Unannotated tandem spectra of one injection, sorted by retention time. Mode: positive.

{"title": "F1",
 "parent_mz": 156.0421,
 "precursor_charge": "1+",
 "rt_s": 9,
 "mass": [58.9932, 72.9374, 73.9378, 74.0966, 102.9484, 113.9636, 114.9660, 130.0627, 131.9743, 132.9591, 132.9758, 156.0421],
 "rel_int": [16, 86, 48, 171, 33, 126, 85, 98, 58, 26, 66, 999]}

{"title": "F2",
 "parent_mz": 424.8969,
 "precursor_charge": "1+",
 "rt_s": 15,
 "mass": [64.0860, 90.9766, 153.0382, 158.9645, 220.9344, 288.9221, 290.0671],
 "rel_int": [15, 999, 19, 22, 635, 310, 21]}

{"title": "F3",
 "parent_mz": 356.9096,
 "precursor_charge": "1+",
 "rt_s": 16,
 "mass": [69.0543, 79.8796, 86.0291, 90.9766, 220.9342, 288.9214],
 "rel_int": [55, 72, 102, 999, 593, 245]}

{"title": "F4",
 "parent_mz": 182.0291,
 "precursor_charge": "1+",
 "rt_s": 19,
 "mass": [80.9449, 105.9632, 116.9660, 128.8504, 130.9818, 131.9532, 141.0020, 144.9973, 156.9975, 159.0131, 168.0125, 182.0284],
 "rel_int": [34, 17, 130, 14, 147, 27, 17, 105, 45, 999, 17, 16]}

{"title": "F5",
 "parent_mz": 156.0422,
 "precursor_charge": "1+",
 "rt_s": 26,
 "mass": [72.9374, 73.9376, 74.0967, 85.9036, 85.9087, 90.9476, 102.9478, 113.9638, 114.9664, 115.9643, 130.0628, 130.9819, 131.9741, 132.9782, 156.0421],
 "rel_int": [75, 47, 146, 22, 24, 29, 17, 104, 74, 25, 118, 43, 44, 153, 999]}

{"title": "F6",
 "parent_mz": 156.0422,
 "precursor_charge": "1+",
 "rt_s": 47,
 "mass": [72.9373, 73.9378, 74.0966, 90.9477, 96.9377, 102.9477, 113.9638, 114.0261, 114.9647, 115.9637, 130.0631, 131.9743, 132.9578, 132.9759, 156.0420],
 "rel_int": [61, 31, 146, 35, 20, 21, 122, 18, 82, 23, 100, 31, 25, 41, 999]}

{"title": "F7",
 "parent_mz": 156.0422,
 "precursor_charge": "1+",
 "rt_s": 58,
 "mass": [52.9537, 72.9374, 73.9378, 74.0967, 85.1210, 90.9477, 113.9634, 114.9655, 130.0623, 131.9744, 132.9591, 132.9755, 156.0420],
 "rel_int": [17, 86, 22, 145, 19, 27, 70, 73, 105, 47, 22, 54, 999]}

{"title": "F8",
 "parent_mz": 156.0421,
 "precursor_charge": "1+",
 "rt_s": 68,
 "mass": [63.9431, 72.9373, 73.9377, 74.0966, 84.9370, 90.9476, 113.9637, 114.9657, 130.0630, 131.9740, 132.9590, 132.9759, 156.0421],
 "rel_int": [22, 57, 43, 169, 24, 31, 72, 75, 112, 24, 29, 49, 999]}

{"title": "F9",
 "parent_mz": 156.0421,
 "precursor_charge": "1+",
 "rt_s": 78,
 "mass": [50.9356, 72.9373, 73.9378, 74.0968, 74.9373, 90.9476, 113.9637, 114.9642, 115.9642, 130.0628, 131.9741, 132.9763, 156.0420],
 "rel_int": [17, 65, 22, 132, 23, 53, 86, 107, 25, 110, 62, 48, 999]}

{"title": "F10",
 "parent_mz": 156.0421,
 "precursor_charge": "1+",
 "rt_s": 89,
 "mass": [72.9374, 73.9379, 74.0966, 80.1076, 87.0019, 87.9679, 90.9479, 113.9637, 114.9656, 115.9640, 130.0631, 131.9735, 132.9761, 156.0421],
 "rel_int": [83, 49, 157, 19, 20, 19, 20, 83, 69, 22, 103, 28, 34, 999]}

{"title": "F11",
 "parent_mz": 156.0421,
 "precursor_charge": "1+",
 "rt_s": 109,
 "mass": [63.0609, 70.8865, 72.9373, 73.9379, 74.0965, 90.9475, 102.9483, 113.9633, 114.9663, 130.0627, 131.9744, 132.9760, 156.0419],
 "rel_int": [18, 18, 67, 31, 146, 23, 25, 84, 37, 111, 29, 27, 999]}

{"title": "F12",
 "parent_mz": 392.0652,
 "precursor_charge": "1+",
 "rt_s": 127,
 "mass": [62.9821, 78.9589, 129.0094, 149.0131, 149.0231, 158.0191, 195.0503, 201.9913, 210.8645, 215.9500, 253.0381, 392.0662],
 "rel_int": [203, 303, 79, 76, 426, 309, 84, 94, 72, 76, 999, 226]}

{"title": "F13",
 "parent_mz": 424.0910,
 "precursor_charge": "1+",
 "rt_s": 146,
 "mass": [62.9821, 79.9134, 87.8712, 117.0039, 143.0077, 187.9751, 195.0502, 202.9984, 323.7218, 378.1028, 396.0083, 424.0909],
 "rel_int": [170, 38, 37, 52, 112, 489, 776, 806, 41, 123, 48, 999]}

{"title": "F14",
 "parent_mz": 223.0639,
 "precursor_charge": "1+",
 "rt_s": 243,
 "mass": [54.1187, 176.9812, 199.9969, 223.0636],
 "rel_int": [291, 564, 410, 999]}

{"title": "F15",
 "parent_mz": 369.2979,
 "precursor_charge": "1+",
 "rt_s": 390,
 "mass": [86.0600, 299.2425, 324.3266, 369.2983],
 "rel_int": [106, 69, 100, 999]}

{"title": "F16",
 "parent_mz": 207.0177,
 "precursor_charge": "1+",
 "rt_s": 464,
 "mass": [53.0183, 85.0566, 85.8795, 99.1111, 111.9069, 115.9640, 116.9716, 124.0868, 133.9746, 156.9905, 165.1129, 165.9907, 166.0979, 184.0007, 198.0795],
 "rel_int": [17, 22, 18, 22, 20, 999, 57, 74, 324, 62, 46, 65, 26, 141, 19]}

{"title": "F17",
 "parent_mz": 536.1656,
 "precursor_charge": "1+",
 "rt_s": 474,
 "mass": [73.0470, 85.0265, 89.9997, 91.0572, 92.8798, 110.8854, 149.0450, 167.0550, 239.0954, 281.0517, 299.0614, 344.7279, 415.0364, 457.2857],
 "rel_int": [113, 68, 50, 197, 57, 53, 95, 345, 89, 124, 999, 53, 119, 70]}

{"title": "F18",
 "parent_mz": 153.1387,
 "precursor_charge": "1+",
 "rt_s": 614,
 "mass": [68.9430, 70.9420, 71.9405, 79.9966, 88.0042, 88.9524, 89.0019, 89.9508, 90.0005, 97.0095, 98.0072, 100.0142, 101.0112, 106.9629, 109.0194, 110.0162, 111.9682, 112.0178, 112.9666, 115.9641, 117.9594, 118.9671, 129.9788, 130.0165, 130.9771, 135.9700, 140.9753, 153.1385],
 "rel_int": [64, 597, 356, 84, 184, 207, 999, 40, 42, 81, 504, 334, 315, 33, 48, 50, 998, 239, 350, 47, 185, 33, 395, 29, 128, 138, 106, 953]}

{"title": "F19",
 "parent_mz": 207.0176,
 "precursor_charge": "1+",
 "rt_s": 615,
 "mass": [115.9639, 116.9717, 124.0867, 133.9745, 138.9798, 142.9747, 156.9905, 165.9908, 184.0013],
 "rel_int": [999, 53, 10, 334, 14, 16, 48, 78, 136]}

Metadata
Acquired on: Q Exactive
Sample: method: C18 reverse phase, positive ESI, Q Exactive; material: drug tablet or capsule; drug class: beta-lactam; treatment: Cephalexin; extract: methanol-water (1:1)
Data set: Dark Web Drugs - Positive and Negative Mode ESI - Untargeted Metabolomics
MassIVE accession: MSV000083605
